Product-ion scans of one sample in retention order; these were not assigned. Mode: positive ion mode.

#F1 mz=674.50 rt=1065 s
{"mass": [616.177,617.177,534.291,429.089,654.132,665.401,610.145,655.139,672.135,147.080,651.360,341.019,667.386,638.185,355.071,184.073,671.316,663.408,618.178,475.217,654.377,653.134], "rel": [1000,397,267,255,203,196,151,130,117,116,112,109,103,100,98,94,93,93,90,89,87,86]}

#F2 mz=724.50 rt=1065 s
{"mass": [703.574,184.072,704.569,709.417,387.087,534.290,705.582,717.359,701.562,371.118,655.140,560.311,711.419,710.454,713.337,682.443,716.399,702.479,475.217,717.583,713.428,472.575], "rel": [1000,674,349,342,240,200,193,150,130,129,129,119,111,101,97,95,89,88,82,79,78,73]}

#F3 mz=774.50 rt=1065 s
{"mass": [534.296,759.228,767.542,758.224,754.465,760.219,753.446,560.314,759.454,751.477,535.301,765.436,768.483,479.380,184.075,387.098,769.475,758.571,561.320,771.423,768.538,751.563], "rel": [1000,819,785,663,662,626,622,603,583,524,476,451,434,433,432,432,430,428,402,394,393,386]}

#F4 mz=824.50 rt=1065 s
{"mass": [534.295,804.575,803.418,560.313,815.427,819.549,616.185,777.499,535.298,562.309,817.644,814.455,822.499,551.508,518.325,821.535,818.566,820.390,809.361,813.516,584.516,814.987], "rel": [1000,504,470,439,336,317,268,248,240,237,232,231,222,209,202,202,201,190,188,168,160,159]}

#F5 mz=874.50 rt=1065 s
{"mass": [534.300,616.181,863.473,535.305,870.488,560.305,860.499,865.507,857.524,867.519,676.401,862.418,858.573,530.542,561.322,616.412,545.340,872.440,863.366,862.551,605.529,590.509], "rel": [1000,385,324,317,301,293,284,248,231,208,207,206,206,204,198,196,184,182,181,180,173,171]}

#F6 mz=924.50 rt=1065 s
{"mass": [534.291,518.318,560.300,905.524,907.518,922.009,616.181,914.506,911.358,535.298,902.541,536.295,917.549,904.837,908.250,921.481,584.318,826.281,790.302,692.394,559.201,754.351], "rel": [1000,629,522,439,430,418,388,386,360,330,301,287,278,274,249,249,243,237,231,230,228,228]}

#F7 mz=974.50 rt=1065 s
{"mass": [964.306,616.175,965.308,617.178,966.312,534.290,560.314,962.305,967.335,614.173,535.298,964.164,618.174,963.553,518.324,956.157,692.389,615.193,898.204,958.536,916.174,824.315], "rel": [1000,812,534,399,292,286,104,91,90,89,78,76,75,73,73,68,65,64,63,59,58,57]}

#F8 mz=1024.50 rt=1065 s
{"mass": [534.292,560.307,1004.581,958.205,561.310,1018.645,1014.610,616.178,1017.684,1021.358,1021.836,1005.363,1008.583,1009.473,1012.392,1003.536,1019.517,1018.120,1008.105,518.328,962.132,1003.121], "rel": [1000,837,384,374,372,299,298,291,275,274,274,261,248,248,223,211,200,199,198,197,193,187]}

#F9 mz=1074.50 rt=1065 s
{"mass": [534.300,1057.505,560.315,1059.516,1058.503,1051.315,1056.727,1060.504,1059.228,1062.533,1061.858,1056.530,1065.869,992.166,1067.340,1065.664,535.303,1070.345,1055.646,962.177,536.306,1057.343], "rel": [1000,820,687,405,345,342,313,298,297,297,269,268,268,258,238,238,223,209,193,184,180,179]}

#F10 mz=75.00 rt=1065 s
{"mass": [59.050,69.045,53.003,60.050,53.039,70.066,73.065,61.032,60.080,50.017,62.037,51.030,72.042,52.029,58.032,56.050], "rel": [1000,332,270,183,119,105,93,92,49,45,42,38,30,26,21,20]}

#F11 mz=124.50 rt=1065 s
{"mass": [118.085,58.064,119.085,59.048,91.053,65.039,73.064,72.080,122.095,59.072,121.028,77.037,114.091,117.069,109.008,120.087,84.079,104.060,93.057,115.051,103.958,67.052], "rel": [1000,575,365,337,192,160,137,133,129,125,122,111,100,96,88,80,64,60,56,53,51,50]}

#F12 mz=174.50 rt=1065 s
{"mass": [158.153,149.022,135.042,163.039,162.109,93.068,157.088,152.054,135.099,131.081,163.114,79.054,107.047,170.094,121.029,103.043,133.080,91.054,59.049,133.065,58.063,115.052], "rel": [1000,592,330,224,212,202,198,194,194,190,185,163,160,158,156,152,149,123,116,115,114,112]}

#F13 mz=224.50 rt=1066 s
{"mass": [149.023,205.159,159.066,220.182,222.114,165.054,217.103,93.067,207.157,141.094,129.068,179.082,91.051,151.094,177.128,221.117,177.053,133.081,219.177,77.038,193.170,121.030], "rel": [1000,774,461,357,336,333,297,280,269,227,213,211,211,199,192,186,185,183,171,166,166,159]}

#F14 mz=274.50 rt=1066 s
{"mass": [149.024,270.316,256.301,150.028,205.086,221.119,121.029,253.213,57.071,266.156,271.325,251.196,119.087,201.048,112.896,235.173,223.154,254.220], "rel": [1000,209,141,107,56,46,38,37,34,31,30,30,26,25,25,24,23,20]}

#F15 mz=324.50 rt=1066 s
{"mass": [147.080,304.300,148.082,119.086,212.236,305.305,112.894,91.053,291.256,317.112,117.070,320.295,151.092,153.070,307.236,314.337,133.092], "rel": [1000,229,179,111,47,46,40,38,34,33,30,28,26,23,23,22,20]}

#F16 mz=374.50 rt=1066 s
{"mass": [147.080,149.023,148.083,371.115,355.071,371.263,267.000,327.254,335.278,367.199,364.261,345.282,371.310,353.197,349.134,359.324,199.925,129.057,350.138,365.161,369.226,363.203], "rel": [1000,588,311,301,265,211,198,141,139,131,126,123,120,120,117,115,113,109,102,101,101,96]}

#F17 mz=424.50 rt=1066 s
{"mass": [319.280,414.199,59.058,147.078,407.274,336.302,151.096,413.299,133.087,409.288,403.141,417.258,357.243,411.252,411.318,405.207,391.286,387.315,403.237,149.022,85.026,185.115], "rel": [1000,475,429,423,360,348,319,303,303,281,271,268,261,259,236,235,231,230,226,223,221,218]}

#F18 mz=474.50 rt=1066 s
{"mass": [184.073,104.106,185.077,313.274,341.019,445.120,124.999,86.096,447.346,429.091,258.108,437.330,419.259,166.062,447.114,342.016,147.067,465.352,461.319,221.083,446.121,419.310], "rel": [1000,253,121,77,64,54,46,42,36,33,30,29,26,26,25,25,25,24,23,23,23,20]}

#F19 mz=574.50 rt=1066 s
{"mass": [560.309,570.357,561.321,562.315,571.359,501.236,563.309,559.298,184.073,564.338,552.324,572.351,565.356,559.193,502.236,521.245,555.363,496.337,104.108,569.433,550.626,567.355], "rel": [1000,530,516,317,223,222,109,104,91,72,66,61,58,55,55,55,53,52,52,51,50,48]}

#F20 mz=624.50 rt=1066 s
{"mass": [616.174,617.177,610.185,611.185,612.182,355.068,534.291,608.310,614.176,560.312,557.156,618.195,608.404,356.067,615.194,221.082,621.359,601.420,605.357,603.302,609.301,611.307], "rel": [1000,542,364,318,207,205,203,131,123,106,98,87,66,65,63,60,57,52,51,51,49,48]}

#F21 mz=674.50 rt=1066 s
{"mass": [616.173,617.176,654.135,534.293,665.385,429.084,560.306,657.377,618.186,671.452,655.140,666.392,355.066,652.437,594.226,638.172,430.081,614.178,349.134,672.454,535.308,671.332], "rel": [1000,333,260,247,244,182,129,124,117,106,102,99,96,95,94,93,92,86,81,80,78,77]}

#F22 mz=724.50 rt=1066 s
{"mass": [703.574,184.073,704.583,534.302,701.360,709.408,387.094,655.142,710.431,371.111,714.498,705.581,711.409,617.187,701.570,560.304,702.564,656.132,719.258,707.287,112.893,708.208], "rel": [1000,644,395,308,288,267,224,218,203,193,162,162,162,146,145,129,127,122,122,116,116,115]}

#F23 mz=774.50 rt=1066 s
{"mass": [758.219,753.448,760.234,759.229,761.219,616.182,534.298,560.303,755.439,769.405,752.455,754.470,763.413,762.409,535.306,768.554,561.323,763.641,770.488,758.575,762.219,763.523], "rel": [1000,730,619,535,481,415,396,360,302,285,260,240,240,230,227,222,216,211,210,209,209,208]}

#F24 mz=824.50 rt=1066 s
{"mass": [534.294,804.563,560.317,805.569,812.541,815.467,814.519,821.588,803.612,803.534,577.522,584.506,806.559,801.574,694.390,818.568,808.415,804.346,617.177,355.068,566.506,678.404], "rel": [1000,875,427,365,271,262,252,251,250,250,211,203,198,197,193,189,187,186,182,180,175,171]}

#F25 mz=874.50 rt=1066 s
{"mass": [534.296,616.167,560.310,855.401,674.410,617.177,624.436,872.027,858.548,600.466,475.157,857.488,603.517,577.508,535.291,584.297,864.573,561.312,676.410,872.491,870.534,858.460], "rel": [1000,777,593,330,293,282,269,267,265,264,260,250,250,244,224,221,217,214,206,202,202,200]}

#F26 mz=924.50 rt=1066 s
{"mass": [534.300,922.005,560.298,921.493,616.177,910.452,920.957,906.241,535.289,906.626,902.184,676.424,905.491,906.299,617.168,798.302,904.344,668.420,852.286,627.544,692.396,696.364], "rel": [1000,656,593,545,450,378,377,376,352,333,332,323,314,314,309,295,291,286,282,277,276,276]}

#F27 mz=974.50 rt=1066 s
{"mass": [616.174,964.310,965.300,617.173,534.293,966.327,618.182,560.309,969.667,694.374,614.178,962.183,951.382,535.291,518.316,954.139,956.183,690.385,958.186,963.282,962.339,972.123], "rel": [1000,890,636,465,288,254,164,150,104,103,101,99,85,81,78,78,75,66,64,64,64,61]}

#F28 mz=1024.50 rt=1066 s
{"mass": [534.292,535.297,560.316,616.176,1012.167,1010.056,958.209,1006.360,561.312,1015.405,1016.142,1014.612,1013.675,1009.877,1000.742,1017.679,1004.597,1002.293,970.161,501.249,545.346,518.320], "rel": [1000,414,377,307,291,226,220,201,199,176,176,176,176,176,175,151,150,150,148,133,130,127]}

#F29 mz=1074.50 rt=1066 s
{"mass": [1057.500,534.295,560.312,1058.505,1051.342,1070.594,476.223,561.306,1051.588,1055.666,1054.412,1061.667,1056.281,1063.661,1069.512,535.298,562.319,1072.629,1067.852,1059.037,1059.524,962.156], "rel": [1000,588,455,374,260,249,183,181,179,170,170,158,157,136,136,121,115,113,113,113,113,107]}

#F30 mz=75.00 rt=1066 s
{"mass": [59.051,69.046,60.081,53.039,72.083,58.065,61.031,60.049,70.065,53.004,72.044,58.031,55.057,73.062,67.993,61.051,51.025], "rel": [1000,273,122,100,95,95,83,72,64,63,43,31,30,26,26,24,22]}

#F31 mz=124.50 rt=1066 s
{"mass": [118.085,58.064,119.085,59.049,59.071,121.030,115.053,72.080,65.037,114.091,91.053,73.063,77.037,108.082,122.096,107.069,106.064,60.046,55.053,93.059,109.079,114.890], "rel": [1000,615,307,306,253,196,183,177,176,159,147,146,96,91,88,86,75,74,70,70,68,62]}

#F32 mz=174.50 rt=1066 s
{"mass": [158.154,149.024,135.043,159.160,163.040,162.112,158.102,144.073,77.039,105.067,161.099,170.100,121.097,117.064,171.103,67.055,107.048,130.071,102.089,163.120,121.030,133.063], "rel": [1000,716,601,276,251,245,233,205,185,184,183,177,169,160,160,154,154,149,146,145,144,141]}

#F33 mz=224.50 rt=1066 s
{"mass": [205.159,149.023,159.065,217.107,165.056,220.185,179.144,219.176,177.130,222.115,189.135,141.001,207.172,147.071,91.054,217.160,214.251,93.070,77.037,119.086,150.027,129.071], "rel": [1000,757,361,297,294,285,265,261,243,236,210,195,188,185,181,179,178,169,157,156,149,145]}

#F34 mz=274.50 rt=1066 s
{"mass": [149.024,270.317,150.027,256.301,221.119,205.086,57.070,271.319,121.029,201.049,251.200,253.216,95.086], "rel": [1000,178,157,116,62,58,39,38,33,24,22,21,21]}

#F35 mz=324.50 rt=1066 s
{"mass": [147.080,304.298,148.083,119.084,305.300,212.236,91.052,309.243,307.229,151.104,279.232,312.323,112.894], "rel": [1000,233,138,88,55,48,36,34,28,24,22,20,20]}

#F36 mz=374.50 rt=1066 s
{"mass": [147.080,149.024,371.120,148.083,335.285,337.277,365.284,355.073,371.247,266.999,372.281,359.330,112.894,349.135,363.252,129.057,259.167,195.130,365.212,135.115,355.221,328.193], "rel": [1000,522,347,305,270,248,201,194,191,142,139,137,134,125,120,115,110,107,104,103,103,102]}

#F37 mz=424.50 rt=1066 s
{"mass": [319.284,147.081,414.200,411.297,407.189,403.146,320.287,85.029,59.061,395.293,112.897,336.312,357.239,151.099,391.281,409.183,133.088,405.308,419.313,185.121,389.269,417.257], "rel": [1000,399,360,319,283,277,274,273,271,268,227,225,218,215,194,194,187,183,171,167,155,146]}

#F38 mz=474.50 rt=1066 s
{"mass": [184.073,104.105,185.075,445.110,313.272,124.999,86.095,341.018,447.347,429.085,447.116,455.325,437.316,429.331,454.272,463.332,339.288,465.359,258.109,147.068,457.251,419.315], "rel": [1000,243,132,77,72,53,46,38,36,33,31,29,28,28,27,27,26,25,24,23,23,23]}

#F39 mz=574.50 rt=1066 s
{"mass": [560.308,561.319,570.355,501.235,562.314,571.356,184.073,550.629,563.329,559.296,162.956,502.237,551.320,403.143,561.491,559.195,568.356,567.162,525.239,551.634,569.342,518.319], "rel": [1000,557,442,293,241,123,109,89,87,77,72,68,68,65,61,57,54,46,44,44,43,42]}

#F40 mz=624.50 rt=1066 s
{"mass": [616.178,617.177,610.186,355.066,612.170,611.183,560.311,615.188,618.178,534.293,608.305,557.165,614.175,621.365,613.174,605.333,609.316,356.068,607.373,618.396,619.409,608.405], "rel": [1000,388,351,166,155,152,103,100,96,96,95,94,90,85,81,78,70,58,57,53,52,51]}

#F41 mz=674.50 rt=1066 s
{"mass": [616.175,617.176,665.399,534.301,666.391,660.496,654.139,672.446,667.383,615.356,429.090,560.313,618.188,668.452,655.135,638.168,615.182,147.080,614.174,184.074,669.322,656.441], "rel": [1000,455,228,202,172,154,142,132,131,129,127,113,101,99,93,89,85,84,84,80,76,75]}

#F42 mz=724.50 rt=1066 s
{"mass": [184.074,703.579,704.581,709.430,534.299,710.431,387.095,701.561,702.550,703.449,705.578,708.439,657.128,720.369,616.168,705.464,371.117,706.387,475.245,701.128,655.131,721.279], "rel": [1000,999,487,395,222,166,162,160,155,155,151,140,135,135,126,124,116,113,110,103,100,99]}

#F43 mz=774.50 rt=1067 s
{"mass": [768.535,753.452,534.295,759.223,758.219,761.214,760.217,616.176,560.310,767.562,753.347,763.552,759.433,754.397,617.182,772.398,769.351,758.674,759.512,725.354,561.299,467.375], "rel": [1000,955,945,940,886,796,737,697,633,630,589,440,366,365,364,332,332,329,329,322,315,303]}

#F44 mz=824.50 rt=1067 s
{"mass": [804.571,534.291,560.313,808.427,814.548,518.312,816.572,820.561,819.525,809.461,801.429,816.500,822.398,821.539,802.587,808.580,808.720,470.574,616.192,584.520,817.558,552.503], "rel": [1000,898,559,448,447,441,397,364,345,343,341,330,311,311,309,308,308,302,286,278,275,270]}

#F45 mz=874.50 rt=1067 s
{"mass": [616.174,560.306,534.299,577.513,530.538,501.229,586.489,528.550,668.428,535.301,660.430,658.432,624.432,862.420,551.498,472.568,518.327,475.221,617.183,855.422,852.450,604.462], "rel": [1000,911,693,637,589,533,516,490,462,455,438,437,424,398,398,390,388,372,360,347,347,333]}

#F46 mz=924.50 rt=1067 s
{"mass": [534.293,909.230,678.401,912.374,922.741,921.986,828.253,915.540,560.305,903.503,752.323,470.577,920.447,915.640,912.602,535.292,824.273,901.575,694.365,518.315,921.528,913.443], "rel": [1000,647,598,590,495,495,471,393,386,372,356,355,354,354,353,348,339,334,327,326,315,314]}

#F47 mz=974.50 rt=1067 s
{"mass": [616.179,964.304,965.316,617.185,534.297,618.181,966.283,560.310,965.927,961.626,535.308,972.171,561.322,964.451,966.336,952.356,970.145,958.467,967.578,964.141,972.098,614.196], "rel": [1000,994,882,403,374,164,160,145,120,119,112,110,107,105,105,104,100,99,99,95,90,90]}

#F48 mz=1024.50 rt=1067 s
{"mass": [534.290,560.308,535.300,1017.701,1018.575,1006.457,1020.568,1013.649,1004.507,1019.604,518.332,1021.520,1002.047,1001.413,944.193,536.299,1009.546,1011.542,1007.683,1007.908,930.199,1021.895], "rel": [1000,744,635,543,499,394,376,375,370,332,297,290,288,287,279,271,270,248,247,247,237,207]}

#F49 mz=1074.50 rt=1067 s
{"mass": [534.294,1057.507,1061.585,1058.514,535.311,1070.080,1059.482,1066.583,1054.891,1053.491,1056.456,616.165,974.143,1053.600,1051.360,560.330,1067.690,1062.602,930.216,902.218,1066.052,1061.502], "rel": [1000,874,508,385,375,369,325,324,324,284,283,279,271,263,263,252,244,243,227,224,203,202]}

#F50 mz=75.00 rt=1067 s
{"mass": [59.050,60.079,69.046,61.036,53.003,70.065,60.045,72.080,53.040,73.063,70.048,57.035,56.048,50.016,55.053,58.066,57.056,72.044], "rel": [1000,150,146,125,110,102,78,54,43,37,32,29,29,27,25,23,22,21]}

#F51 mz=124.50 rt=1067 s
{"mass": [118.084,58.064,119.086,59.049,91.053,73.065,65.038,121.028,59.071,117.068,72.080,108.081,122.094,93.058,77.037,107.073,115.050,92.047,89.061,111.088,67.053,81.058], "rel": [1000,752,420,305,250,221,210,170,168,133,123,103,94,92,84,71,67,66,62,62,59,59]}

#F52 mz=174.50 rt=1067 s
{"mass": [158.156,149.025,135.045,73.065,135.103,162.114,102.092,107.052,170.099,77.040,89.061,107.084,121.099,93.068,163.041,158.100,117.063,147.087,151.115,159.161,120.082,95.085], "rel": [1000,547,271,222,217,210,188,185,183,153,135,135,133,123,123,123,121,120,115,114,109,106]}

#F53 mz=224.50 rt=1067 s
{"mass": [205.160,149.025,165.057,220.185,217.109,93.070,159.065,91.055,215.160,73.065,179.144,129.067,57.071,141.002,163.038,177.127,207.171,121.063,175.150,79.054,81.070,119.087], "rel": [1000,884,371,303,301,273,263,245,239,204,203,203,189,180,174,172,169,167,166,166,164,162]}

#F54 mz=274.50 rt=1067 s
{"mass": [149.023,270.315,150.027,205.086,256.300,221.119,57.070,201.044,253.219,271.320,121.028,206.091,112.896,257.212,251.194,255.228,237.148,257.302], "rel": [1000,197,117,88,81,75,48,36,35,34,33,26,25,24,24,21,20,20]}

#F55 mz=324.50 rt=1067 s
{"mass": [147.079,304.298,148.083,119.084,91.052,305.298,212.236,112.893,312.322,309.195,291.245,314.333,295.230,153.068,317.111,151.098,301.140,117.069,307.239,277.208,114.891,309.238], "rel": [1000,242,151,100,48,46,43,36,35,35,34,32,31,30,29,28,27,27,26,26,22,21]}

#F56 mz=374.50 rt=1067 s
{"mass": [147.080,149.022,371.106,355.071,359.323,335.280,148.085,356.074,365.276,363.299,372.119,266.999,133.090,371.267,353.271,364.260,112.895,331.229,349.136,279.235,135.114,268.001], "rel": [1000,724,478,421,403,375,268,227,214,213,210,196,195,195,189,187,169,154,152,150,146,143]}

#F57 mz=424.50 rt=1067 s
{"mass": [319.285,357.243,147.080,85.029,414.198,151.098,185.122,395.296,59.061,336.312,408.286,403.149,341.266,409.296,320.291,112.895,413.308,411.297,377.281,133.090,319.233,279.224], "rel": [1000,413,332,311,259,255,239,231,208,205,197,196,183,178,176,173,163,163,160,158,152,150]}

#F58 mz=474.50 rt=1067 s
{"mass": [184.074,104.108,313.273,185.077,445.121,341.021,447.352,429.089,459.182,446.126,125.000,429.343,461.302,86.098,463.341,465.354,455.332,342.020,258.113,339.293,447.116,453.240], "rel": [1000,264,100,98,86,71,61,59,51,49,43,43,42,40,38,37,36,34,34,31,29,28]}

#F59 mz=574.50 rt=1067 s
{"mass": [560.309,570.352,561.319,501.232,571.354,562.318,184.074,563.327,568.331,551.323,559.206,162.953,550.631,503.235,567.166,559.323,555.313,518.312,502.246,403.145,567.316,227.201], "rel": [1000,608,499,306,254,238,141,125,96,95,88,78,75,69,66,64,60,58,58,55,51,51]}

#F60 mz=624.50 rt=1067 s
{"mass": [616.181,617.180,610.184,355.071,611.183,612.177,614.183,534.298,560.317,618.182,356.069,621.357,557.170,221.086,608.311,281.052,622.371,613.184,227.204,607.397,609.286,609.432], "rel": [1000,415,336,234,188,169,143,132,100,91,88,82,82,81,81,79,75,61,56,48,47,47]}

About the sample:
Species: Homo sapiens
Acquired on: TripleTOF 5600+
Material: serum
Clinical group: NASH with hepatocellular carcinoma
Method: SWATH positive mode
Project: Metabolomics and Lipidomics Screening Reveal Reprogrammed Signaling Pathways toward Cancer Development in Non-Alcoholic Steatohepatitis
